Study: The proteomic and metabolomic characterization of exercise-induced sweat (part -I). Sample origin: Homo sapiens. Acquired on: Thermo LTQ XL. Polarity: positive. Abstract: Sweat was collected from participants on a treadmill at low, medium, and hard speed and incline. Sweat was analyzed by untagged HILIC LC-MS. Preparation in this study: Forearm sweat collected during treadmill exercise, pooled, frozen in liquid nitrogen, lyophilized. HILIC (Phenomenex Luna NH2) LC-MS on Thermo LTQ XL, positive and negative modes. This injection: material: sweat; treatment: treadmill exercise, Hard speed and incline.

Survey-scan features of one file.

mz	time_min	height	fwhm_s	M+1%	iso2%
116.070	1.56	1.1e5	5	-	-
186.895	1.67	1.1e5	2	-	-
116.070	1.68	1.1e5	3	-	-
75.100	1.70	1.1e5	2	-	-
124.086	1.70	1.0e5	5	-	-
116.071	1.71	9.4e4	3	-	-
74.060	1.80	1.1e5	7	-	-
73.076	1.83	1.1e5	1	-	-
124.086	1.84	1.1e5	3	-	-
124.087	1.91	1.1e5	3	-	-
90.055	1.93	9.7e4	1	-	-
217.104	1.95	1.1e5	1	-	-
104.107	1.95	9.1e4	1	-	-
87.091	1.97	1.0e5	2	-	-
124.087	1.99	1.1e5	9	-	-
104.106	1.99	9.8e4	1	-	-
139.049	2.00	1.2e5	3	-	-
90.055	2.03	9.0e4	3	-	-
87.091	2.04	1.1e5	5	-	-
90.091	2.08	1.0e5	2	-	-
124.086	2.13	1.1e5	2	-	-
139.050	2.17	8.4e4	2	-	-
87.091	2.17	1.2e5	10	-	-
124.086	2.18	1.1e5	3	-	-
186.880	2.18	1.1e5	1	-	-
116.070	2.33	1.1e5	2	-	-
261.131	2.33	1.0e5	2	-	-
73.076	2.34	6.5e4	2	-	-
104.107	2.38	9.8e4	2	-	-
90.055	2.38	6.5e4	1	-	-
74.060	2.45	1.1e5	1	-	-
195.123	2.47	1.1e5	2	-	-
116.070	2.48	1.1e5	8	-	-
116.070	2.57	1.1e5	2	-	-
74.060	2.58	1.1e5	4	-	-
186.849	2.58	1.2e5	1	-	-
73.076	2.58	7.2e4	2	-	-
195.123	2.63	1.1e5	2	-	-
195.123	2.66	1.1e5	2	-	-
87.091	2.73	1.1e5	3	-	-
195.123	2.76	1.1e5	3	-	-
87.092	2.78	9.9e4	1	-	-
116.070	2.80	9.7e4	2	-	-
120.081	2.88	1.1e5	5	-	-
61.039	2.89	1.1e5	4	-	-
73.076	2.92	8.2e4	1	-	-
174.013	2.94	9.0e4	3	-	-
74.060	3.06	1.1e5	4	-	-
61.039	3.08	8.2e4	1	-	-
166.086	3.09	1.1e5	2	-	-
124.086	3.16	8.9e4	1	-	-
217.104	3.18	1.1e5	2	-	-
166.086	3.19	9.7e4	1	-	-
74.060	3.20	9.8e4	5	-	-
73.076	3.21	8.1e4	1	-	-
116.070	3.22	1.0e5	2	-	-
277.106	3.27	1.1e5	1	-	-
116.070	3.29	1.1e5	2	-	-
90.055	3.34	8.8e4	1	-	-
92.110	3.35	1.1e5	4	-	-
409.148	3.36	1.2e5	2	-	-
87.092	3.36	9.0e4	2	-	-
186.848	3.37	1.0e5	2	-	-
86.096	3.38	1.0e5	3	-	-
124.087	3.41	8.6e4	2	-	-
195.122	3.45	9.6e4	3	-	-
122.081	3.45	8.2e4	1	-	-
86.096	3.48	1.1e5	3	-	-
61.039	3.48	8.1e4	3	-	-
83.060	3.48	7.4e4	1	-	-
74.060	3.58	1.1e5	2	-	-
86.096	3.58	7.7e4	1	-	-
195.123	3.59	8.6e4	3	-	-
86.096	3.65	7.9e4	2	-	-
74.060	3.67	8.3e4	2	-	-
74.060	3.72	9.1e4	2	-	-
90.055	3.73	9.4e4	2	-	-
86.097	3.77	9.1e4	3	-	-
74.060	3.81	1.0e5	2	-	-
190.912	3.87	8.3e4	1	-	-
74.060	3.93	1.0e5	6	-	-
156.072	3.96	1.1e5	1	-	-
90.055	4.00	9.1e4	1	-	-
86.096	4.04	7.8e4	2	-	-
72.081	4.04	9.2e4	2	-	-
292.847	4.06	1.2e5	1	-	-
80.986	4.11	1.1e5	2	-	-
74.060	4.12	8.5e4	1	-	-
124.087	4.14	8.1e4	2	-	-
105.042	4.16	8.9e4	3	-	-
90.055	4.32	8.8e4	2	-	-
74.060	4.34	9.3e4	3	-	-
124.086	4.40	1.2e5	2	-	-
242.926	4.62	1.1e5	2	-	-
64.027	4.78	1.0e5	1	-	-
115.087	4.81	1.1e5	1	-	-
124.086	4.98	1.0e5	1	-	-
122.084	5.00	8.5e4	2	-	-
115.086	5.02	1.1e5	2	-	-
65.012	5.08	8.5e4	1	-	-
